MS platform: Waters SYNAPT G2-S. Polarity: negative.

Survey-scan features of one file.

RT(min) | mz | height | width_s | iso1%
2.83 | 348.148 | 4.9e3 | 5 | -
2.83 | 392.139 | 2.1e3 | 6 | 20
2.83 | 405.178 | 1.6e3 | 4 | -
2.83 | 195.066 | 1.2e3 | 4 | -
2.83 | 467.086 | 6.6e2 | 12 | -
2.83 | 633.149 | 6.2e2 | 9 | -
2.83 | 136.040 | 5.5e2 | 7 | -
2.85 | 535.184 | 3.5e3 | 4 | 36
2.85 | 733.168 | 3.0e3 | 3 | -
2.85 | 488.157 | 2.9e3 | 4 | -
2.85 | 369.099 | 2.9e3 | 4 | -
2.85 | 469.055 | 1.7e3 | 4 | -
2.85 | 567.022 | 1.4e3 | 4 | -
2.85 | 291.135 | 1.3e3 | 4 | -
2.85 | 126.092 | 1.1e3 | 3 | -
2.85 | 307.177 | 4.7e2 | 11 | -
2.85 | 254.104 | 4.0e2 | 6 | -
2.87 | 306.995 | 3.0e3 | 12 | 12
2.87 | 121.065 | 2.5e3 | 3 | -
2.87 | 243.124 | 2.3e3 | 5 | -
2.87 | 119.050 | 2.0e3 | 5 | -
2.87 | 227.038 | 1.5e3 | 7 | -
2.87 | 202.108 | 1.2e3 | 4 | -
2.87 | 191.019 | 1.1e3 | 22 | -
2.87 | 381.014 | 9.5e2 | 22 | -
2.87 | 270.008 | 8.7e2 | 9 | -
2.87 | 304.123 | 8.1e2 | 6 | -
2.87 | 351.019 | 7.5e2 | 10 | -
2.87 | 521.167 | 6.3e2 | 5 | -
2.87 | 296.009 | 5.8e2 | 9 | -
2.87 | 226.018 | 4.1e2 | 20 | -
2.87 | 339.036 | 3.4e2 | 6 | -
2.87 | 463.092 | 3.2e2 | 7 | -
2.87 | 973.194 | 3.0e2 | 7 | -
2.88 | 373.151 | 3.9e3 | 4 | -
2.88 | 248.006 | 3.9e3 | 8 | 13
2.88 | 365.019 | 1.6e3 | 47 | -
2.88 | 139.040 | 1.5e3 | 14 | -
2.88 | 263.150 | 1.4e3 | 4 | -
2.88 | 285.007 | 1.3e3 | 4 | -
2.88 | 382.061 | 1.2e3 | 3 | -
2.88 | 251.104 | 1.2e3 | 4 | -
2.88 | 213.113 | 1.2e3 | 3 | -
2.88 | 257.104 | 1.1e3 | 5 | -
2.88 | 295.131 | 1.1e3 | 5 | -
2.88 | 405.212 | 9.5e2 | 8 | -
2.88 | 227.129 | 7.7e2 | 4 | -
2.88 | 214.965 | 6.2e2 | 10 | -
2.88 | 373.116 | 6.0e2 | 7 | -
2.88 | 301.165 | 5.5e2 | 8 | -
2.88 | 274.010 | 5.2e2 | 12 | -
2.88 | 269.150 | 4.6e2 | 8 | -
2.88 | 493.101 | 4.4e2 | 4 | -
2.88 | 201.023 | 4.0e2 | 14 | -
2.88 | 217.018 | 3.4e2 | 28 | -
2.88 | 343.140 | 3.3e2 | 9 | -
2.88 | 287.023 | 3.2e2 | 11 | -
2.88 | 395.031 | 3.2e2 | 9 | -
2.90 | 557.135 | 2.4e3 | 32 | 37
2.90 | 292.123 | 1.3e3 | 5 | -
2.90 | 499.149 | 1.1e3 | 7 | -
2.90 | 313.093 | 9.8e2 | 4 | -
2.90 | 404.175 | 9.7e2 | 5 | -
2.90 | 367.143 | 9.1e2 | 4 | -
2.90 | 319.087 | 8.5e2 | 4 | -
2.90 | 287.151 | 7.3e2 | 8 | -
2.90 | 273.171 | 4.9e2 | 8 | -
2.90 | 299.107 | 4.4e2 | 18 | -
2.92 | 304.048 | 3.8e3 | 4 | -
2.92 | 319.140 | 3.7e3 | 5 | -
2.92 | 309.102 | 3.7e3 | 6 | 19
2.92 | 547.147 | 2.3e3 | 5 | -
2.92 | 392.189 | 1.9e3 | 4 | -
2.92 | 107.050 | 1.8e3 | 14 | -
2.92 | 417.177 | 1.6e3 | 9 | -
2.92 | 419.194 | 1.2e3 | 6 | -
2.92 | 521.133 | 1.0e3 | 6 | -
2.92 | 523.148 | 8.6e2 | 5 | -
2.92 | 127.112 | 7.2e2 | 5 | -
2.92 | 360.150 | 6.2e2 | 14 | -
2.92 | 443.194 | 4.9e2 | 41 | -
2.92 | 445.208 | 4.5e2 | 31 | -
2.92 | 233.013 | 4.3e2 | 11 | -
2.92 | 279.045 | 4.3e2 | 5 | -
2.92 | 387.166 | 4.2e2 | 8 | -
2.92 | 427.163 | 3.9e2 | 7 | -
2.92 | 377.183 | 3.8e2 | 10 | -
2.92 | 417.213 | 3.3e2 | 6 | -
2.93 | 335.172 | 3.1e3 | 5 | -
2.93 | 236.095 | 2.5e3 | 5 | -
2.93 | 284.024 | 2.1e3 | 5 | -
2.93 | 223.061 | 1.8e3 | 5 | -
2.93 | 418.209 | 1.6e3 | 8 | -
2.93 | 266.067 | 9.9e2 | 6 | -
2.93 | 265.085 | 7.2e2 | 6 | -
2.93 | 463.127 | 6.3e2 | 8 | -
2.93 | 695.179 | 4.9e2 | 32 | -
2.93 | 443.191 | 3.4e2 | 17 | -
2.96 | 477.104 | 4.3e3 | 4 | 26
2.96 | 194.082 | 3.9e3 | 5 | -
2.96 | 113.024 | 3.5e3 | 6 | -
2.96 | 364.180 | 3.4e3 | 9 | 28
2.96 | 201.113 | 2.3e3 | 5 | -
2.96 | 513.072 | 2.0e3 | 41 | 23
2.96 | 193.051 | 1.6e3 | 17 | -
2.96 | 230.140 | 9.9e2 | 7 | -
2.96 | 183.103 | 6.9e2 | 7 | -
2.96 | 389.183 | 4.6e2 | 9 | -
2.98 | 573.058 | 3.8e3 | 3 | -
2.98 | 467.062 | 2.6e3 | 5 | 20
2.98 | 204.067 | 2.5e3 | 4 | -
2.98 | 307.140 | 2.3e3 | 5 | -
2.98 | 284.033 | 1.8e3 | 3 | -
2.98 | 303.109 | 1.6e3 | 3 | -
2.98 | 415.145 | 8.0e2 | 5 | -
3.00 | 416.194 | 4.2e3 | 4 | 21
3.00 | 595.132 | 2.1e3 | 4 | 21
3.00 | 153.092 | 1.2e3 | 4 | -
3.00 | 497.076 | 1.1e3 | 12 | -
3.00 | 301.087 | 8.8e2 | 5 | -
3.00 | 1003.206 | 6.5e2 | 5 | -
3.01 | 416.157 | 2.9e3 | 4 | 18
3.01 | 256.119 | 1.1e3 | 8 | -
3.01 | 491.157 | 1.0e3 | 7 | -
3.01 | 828.226 | 8.9e2 | 4 | -
3.01 | 397.114 | 5.0e2 | 11 | -
3.01 | 301.131 | 4.5e2 | 5 | -
3.01 | 268.119 | 4.1e2 | 7 | -
3.01 | 164.071 | 3.9e2 | 12 | -
3.01 | 329.125 | 3.7e2 | 12 | -
3.01 | 238.074 | 3.1e2 | 6 | -
3.03 | 245.093 | 4.5e3 | 4 | -
3.03 | 318.139 | 3.0e3 | 5 | -
3.03 | 337.058 | 2.2e3 | 5 | -
3.03 | 239.090 | 1.9e3 | 4 | -
3.03 | 427.199 | 1.8e3 | 5 | -
3.03 | 285.041 | 1.2e3 | 4 | -
3.03 | 413.146 | 1.2e3 | 4 | -
3.03 | 196.061 | 9.0e2 | 5 | -
3.03 | 203.083 | 7.1e2 | 4 | -
3.03 | 359.040 | 3.8e2 | 4 | -
3.03 | 559.113 | 3.5e2 | 24 | -
3.03 | 268.039 | 3.3e2 | 8 | -
3.03 | 299.150 | 3.0e2 | 6 | -
3.05 | 164.035 | 3.5e3 | 4 | -
3.05 | 120.045 | 1.6e3 | 4 | -
3.05 | 136.040 | 8.9e2 | 4 | -
3.05 | 187.098 | 7.7e2 | 3 | -
3.05 | 418.210 | 7.2e2 | 5 | -
3.05 | 283.986 | 4.8e2 | 5 | -
3.05 | 173.081 | 4.8e2 | 7 | -
3.05 | 152.917 | 3.1e2 | 6 | -
3.07 | 536.132 | 1.2e3 | 5 | 23
3.07 | 524.218 | 8.3e2 | 7 | -
3.07 | 339.073 | 7.2e2 | 10 | -
3.07 | 150.092 | 4.3e2 | 7 | -
3.07 | 418.166 | 4.2e2 | 10 | -
3.07 | 241.108 | 4.2e2 | 11 | -
3.07 | 379.176 | 3.8e2 | 18 | -
3.08 | 469.101 | 3.6e3 | 4 | 17
3.08 | 397.151 | 2.4e3 | 4 | -
3.08 | 287.150 | 1.9e3 | 6 | -
3.08 | 129.092 | 1.3e3 | 7 | -
3.08 | 295.131 | 9.1e2 | 5 | -
3.08 | 305.161 | 8.9e2 | 4 | -
3.08 | 531.083 | 7.9e2 | 7 | -
3.08 | 333.192 | 5.3e2 | 18 | -
3.08 | 257.082 | 5.0e2 | 3 | -
3.08 | 215.128 | 4.7e2 | 17 | -
3.08 | 359.076 | 4.6e2 | 7 | -
3.08 | 429.179 | 4.3e2 | 10 | -
3.08 | 491.085 | 4.2e2 | 8 | -
3.08 | 1033.212 | 3.5e2 | 10 | -
3.08 | 116.035 | 3.0e2 | 5 | -
3.10 | 113.024 | 2.1e3 | 6 | -
3.10 | 155.107 | 1.9e3 | 5 | -
3.10 | 503.086 | 1.7e3 | 5 | -
3.10 | 272.024 | 1.7e3 | 5 | -
3.10 | 403.163 | 1.3e3 | 8 | -
3.10 | 469.076 | 1.1e3 | 5 | -
3.10 | 258.135 | 1.0e3 | 8 | -
3.10 | 405.214 | 5.6e2 | 5 | -
3.10 | 341.091 | 5.2e2 | 6 | -
3.10 | 387.107 | 5.2e2 | 4 | -
3.10 | 229.017 | 3.9e2 | 31 | -
3.10 | 330.102 | 3.5e2 | 9 | -
3.10 | 279.045 | 3.1e2 | 8 | -
3.12 | 292.048 | 4.7e3 | 6 | -
3.12 | 289.166 | 2.2e3 | 8 | 12
3.12 | 231.087 | 1.2e3 | 6 | -
3.12 | 565.121 | 1.2e3 | 6 | -
3.12 | 481.102 | 1.1e3 | 7 | -
3.12 | 223.061 | 1.0e3 | 6 | -
3.12 | 365.183 | 9.9e2 | 5 | -
3.12 | 459.119 | 6.4e2 | 11 | -
3.12 | 455.121 | 4.9e2 | 6 | -
3.12 | 333.120 | 4.7e2 | 9 | -
3.12 | 503.155 | 4.2e2 | 9 | -
3.12 | 411.132 | 3.6e2 | 14 | -
3.12 | 275.025 | 3.2e2 | 6 | -
3.15 | 375.130 | 1.5e3 | 5 | -
3.15 | 413.146 | 1.2e3 | 5 | -
3.15 | 283.155 | 1.2e3 | 6 | -
3.15 | 609.149 | 1.0e3 | 6 | -
3.15 | 373.152 | 8.8e2 | 6 | -
3.15 | 229.108 | 5.9e2 | 16 | -
3.15 | 334.133 | 4.2e2 | 14 | -
3.15 | 451.125 | 3.0e2 | 7 | -
3.16 | 183.103 | 3.8e3 | 3 | -
3.16 | 216.909 | 2.9e3 | 40 | -
3.16 | 211.061 | 2.1e3 | 5 | -
3.16 | 302.054 | 5.7e2 | 8 | -
3.16 | 124.007 | 5.5e2 | 6 | -
3.16 | 282.100 | 4.4e2 | 8 | -
3.18 | 591.175 | 4.5e3 | 4 | 30
3.18 | 689.141 | 1.6e3 | 3 | -
3.18 | 262.112 | 1.5e3 | 3 | -
3.18 | 489.142 | 1.2e3 | 6 | -
3.18 | 379.213 | 1.2e3 | 3 | -
3.18 | 307.140 | 1.0e3 | 4 | -
3.18 | 361.130 | 7.4e2 | 5 | -
3.18 | 309.147 | 6.1e2 | 4 | -
3.18 | 315.183 | 4.3e2 | 10 | -
3.18 | 314.056 | 3.2e2 | 7 | -
3.20 | 637.143 | 4.5e3 | 4 | 25
3.20 | 248.093 | 2.4e3 | 4 | -
3.20 | 358.151 | 2.0e3 | 5 | -
3.20 | 735.112 | 1.4e3 | 4 | -
3.20 | 266.141 | 1.0e3 | 5 | -
3.20 | 408.168 | 9.2e2 | 4 | -
3.20 | 330.842 | 8.4e2 | 38 | -
3.20 | 431.194 | 8.2e2 | 6 | -
3.20 | 547.149 | 7.2e2 | 4 | -
3.20 | 306.139 | 7.1e2 | 9 | -
3.20 | 317.161 | 5.1e2 | 6 | -
3.20 | 577.122 | 3.5e2 | 4 | -
3.20 | 461.147 | 3.2e2 | 5 | -
3.21 | 467.086 | 1.9e3 | 4 | -
3.21 | 276.091 | 1.7e3 | 4 | -
3.21 | 171.102 | 1.7e3 | 4 | -
3.21 | 481.101 | 1.7e3 | 4 | -
3.21 | 439.162 | 1.6e3 | 4 | -
3.21 | 308.154 | 1.3e3 | 8 | 21
3.21 | 365.183 | 1.1e3 | 4 | -
3.21 | 383.134 | 1.1e3 | 5 | -
3.21 | 236.093 | 9.1e2 | 4 | -
3.21 | 128.035 | 8.6e2 | 4 | -
3.21 | 199.134 | 5.6e2 | 4 | -
3.21 | 172.991 | 5.0e2 | 9 | -
3.21 | 273.171 | 5.0e2 | 11 | -
3.21 | 336.859 | 4.7e2 | 44 | -
3.21 | 539.122 | 4.7e2 | 8 | -
3.21 | 343.141 | 4.3e2 | 12 | -
3.23 | 158.061 | 4.2e3 | 4 | -
3.23 | 217.145 | 2.0e3 | 3 | -
3.23 | 324.017 | 2.0e3 | 4 | -
3.23 | 186.056 | 1.9e3 | 4 | -
3.23 | 508.224 | 1.5e3 | 5 | 36
3.23 | 405.214 | 1.0e3 | 3 | -
3.23 | 389.146 | 8.4e2 | 4 | -
3.23 | 243.124 | 6.9e2 | 9 | -
3.23 | 417.214 | 6.3e2 | 7 | -
3.23 | 499.150 | 5.2e2 | 7 | -
3.23 | 389.182 | 5.1e2 | 10 | -
3.23 | 218.905 | 3.9e2 | 51 | -
3.23 | 529.068 | 3.1e2 | 24 | -
3.25 | 401.064 | 3.6e3 | 4 | -
3.25 | 347.172 | 2.8e3 | 5 | -
3.25 | 195.114 | 2.5e3 | 4 | -
3.25 | 303.096 | 2.4e3 | 5 | -
3.25 | 240.124 | 2.1e3 | 5 | -
3.25 | 417.031 | 1.4e3 | 4 | -
3.25 | 403.162 | 6.8e2 | 14 | -
3.25 | 329.123 | 4.9e2 | 12 | -
3.25 | 453.178 | 4.9e2 | 7 | -
3.27 | 269.046 | 4.7e3 | 9 | 15
3.27 | 359.172 | 4.4e3 | 4 | 17
3.27 | 543.047 | 3.9e3 | 5 | 28
3.27 | 271.156 | 2.4e3 | 4 | -
3.27 | 385.150 | 1.5e3 | 4 | -
3.27 | 503.122 | 1.1e3 | 4 | -
3.27 | 346.132 | 9.3e2 | 6 | -
3.27 | 245.094 | 7.2e2 | 4 | -
3.27 | 467.061 | 5.5e2 | 4 | -
3.27 | 565.028 | 5.1e2 | 6 | -
3.27 | 535.110 | 4.5e2 | 7 | -
3.27 | 375.167 | 4.4e2 | 10 | -
3.27 | 360.149 | 4.3e2 | 6 | -
3.27 | 558.142 | 4.3e2 | 7 | -
3.27 | 284.152 | 3.0e2 | 9 | -
3.28 | 575.146 | 4.0e3 | 5 | -
3.28 | 175.025 | 3.0e3 | 5 | -
3.28 | 267.030 | 2.9e3 | 5 | -
3.28 | 113.024 | 2.7e3 | 5 | -
3.28 | 607.133 | 2.6e3 | 6 | 32
3.28 | 350.005 | 1.4e3 | 18 | -
3.28 | 435.225 | 1.3e3 | 5 | -
3.28 | 541.031 | 1.1e3 | 6 | -
3.28 | 705.102 | 1.1e3 | 6 | -
3.28 | 333.155 | 8.1e2 | 3 | -
3.28 | 193.034 | 6.3e2 | 7 | -
3.28 | 236.096 | 5.0e2 | 6 | -
3.28 | 523.148 | 4.9e2 | 12 | -
3.28 | 282.135 | 3.8e2 | 12 | -
3.28 | 305.117 | 3.6e2 | 13 | -
3.28 | 350.999 | 3.5e2 | 16 | -
3.28 | 407.190 | 3.1e2 | 10 | -
3.28 | 427.163 | 3.0e2 | 8 | -
3.30 | 625.143 | 4.6e3 | 11 | 37
3.30 | 433.116 | 3.7e3 | 5 | -
3.30 | 723.111 | 1.8e3 | 12 | 35
3.30 | 376.145 | 8.7e2 | 5 | -
3.30 | 419.199 | 3.3e2 | 12 | -
3.30 | 278.881 | 3.1e2 | 11 | -
3.33 | 359.135 | 2.2e3 | 5 | -
3.33 | 258.136 | 1.5e3 | 5 | -
3.33 | 418.209 | 1.3e3 | 5 | -
3.33 | 238.072 | 1.2e3 | 4 | -
3.33 | 180.912 | 1.0e3 | 7 | -
3.33 | 186.114 | 6.3e2 | 7 | -
3.33 | 647.126 | 5.0e2 | 9 | -
3.33 | 339.055 | 4.9e2 | 23 | -
3.33 | 399.130 | 4.6e2 | 11 | -
3.33 | 430.210 | 3.7e2 | 7 | -
3.33 | 745.093 | 3.4e2 | 11 | -
3.35 | 419.099 | 3.3e3 | 6 | -
3.35 | 517.067 | 5.9e2 | 6 | -
3.35 | 267.125 | 5.3e2 | 5 | -
3.35 | 477.106 | 4.0e2 | 32 | -
3.35 | 254.858 | 3.3e2 | 21 | -
3.35 | 273.076 | 3.2e2 | 9 | -
3.36 | 322.097 | 4.5e3 | 4 | -
3.36 | 237.040 | 3.1e3 | 4 | 15
3.36 | 356.991 | 2.4e3 | 4 | -
3.36 | 240.979 | 1.1e3 | 4 | -
3.36 | 336.966 | 8.9e2 | 3 | -
3.36 | 224.093 | 8.1e2 | 4 | -
3.36 | 481.104 | 7.6e2 | 8 | -
3.36 | 425.183 | 7.3e2 | 8 | -
3.38 | 597.128 | 3.5e3 | 4 | 31
3.38 | 277.130 | 3.5e3 | 8 | -
3.38 | 497.073 | 1.9e3 | 4 | 13
3.38 | 248.094 | 1.4e3 | 4 | 15
3.38 | 478.079 | 9.9e2 | 5 | 22
3.38 | 466.113 | 8.7e2 | 4 | 35
3.38 | 577.130 | 8.1e2 | 4 | -
3.38 | 459.118 | 7.5e2 | 4 | -
3.38 | 115.003 | 6.3e2 | 4 | -
3.38 | 379.014 | 5.7e2 | 17 | -
3.38 | 499.158 | 5.1e2 | 4 | -
3.40 | 461.110 | 4.1e3 | 4 | 26
3.40 | 435.155 | 3.5e3 | 4 | -
3.40 | 502.020 | 3.2e3 | 5 | 23
3.40 | 326.032 | 2.9e3 | 4 | 10
3.40 | 201.113 | 1.3e3 | 5 | -
3.40 | 447.123 | 1.2e3 | 4 | -
3.40 | 306.008 | 1.1e3 | 4 | -
3.40 | 388.181 | 9.6e2 | 7 | -
3.40 | 252.034 | 9.2e2 | 14 | -
3.40 | 259.028 | 7.5e2 | 6 | -
3.40 | 505.176 | 7.5e2 | 7 | -
3.40 | 383.135 | 7.4e2 | 7 | -
3.40 | 132.048 | 6.3e2 | 9 | -
3.40 | 172.077 | 6.3e2 | 19 | -
3.40 | 746.247 | 5.6e2 | 4 | -
3.40 | 275.024 | 3.2e2 | 7 | -
3.41 | 604.245 | 1.9e3 | 4 | -
3.41 | 218.049 | 1.8e3 | 12 | -
3.41 | 377.198 | 1.6e3 | 7 | 18
3.41 | 505.137 | 1.3e3 | 4 | 25
3.41 | 337.999 | 1.3e3 | 6 | -
3.41 | 331.141 | 1.2e3 | 4 | -
3.41 | 459.092 | 1.2e3 | 6 | -
3.41 | 234.974 | 1.2e3 | 32 | -
3.41 | 197.081 | 9.2e2 | 3 | -
3.41 | 497.135 | 7.5e2 | 6 | -
3.41 | 441.089 | 3.3e2 | 16 | -
3.43 | 433.209 | 4.8e3 | 4 | 19
3.43 | 219.069 | 1.3e3 | 3 | -
3.43 | 435.224 | 1.2e3 | 9 | -
3.43 | 271.156 | 7.4e2 | 6 | -
3.43 | 388.016 | 6.9e2 | 13 | -
3.43 | 237.114 | 4.3e2 | 4 | -
3.43 | 435.132 | 4.3e2 | 3 | -
3.43 | 449.205 | 3.6e2 | 8 | -
3.43 | 618.223 | 3.6e2 | 4 | -
3.45 | 347.172 | 3.3e3 | 6 | 19
3.45 | 321.156 | 1.2e3 | 7 | -
3.45 | 185.082 | 9.9e2 | 4 | -
3.45 | 349.202 | 6.8e2 | 4 | -
3.45 | 821.419 | 5.9e2 | 4 | -
3.45 | 531.175 | 5.2e2 | 4 | -
3.45 | 307.132 | 4.2e2 | 4 | -
3.45 | 351.005 | 3.5e2 | 8 | -
3.45 | 253.038 | 3.2e2 | 18 | -
3.47 | 606.261 | 2.8e3 | 8 | 42
3.47 | 455.191 | 2.1e3 | 8 | 28
3.47 | 247.155 | 2.1e3 | 5 | -
3.47 | 577.122 | 1.6e3 | 6 | 39
3.47 | 186.114 | 1.3e3 | 5 | -
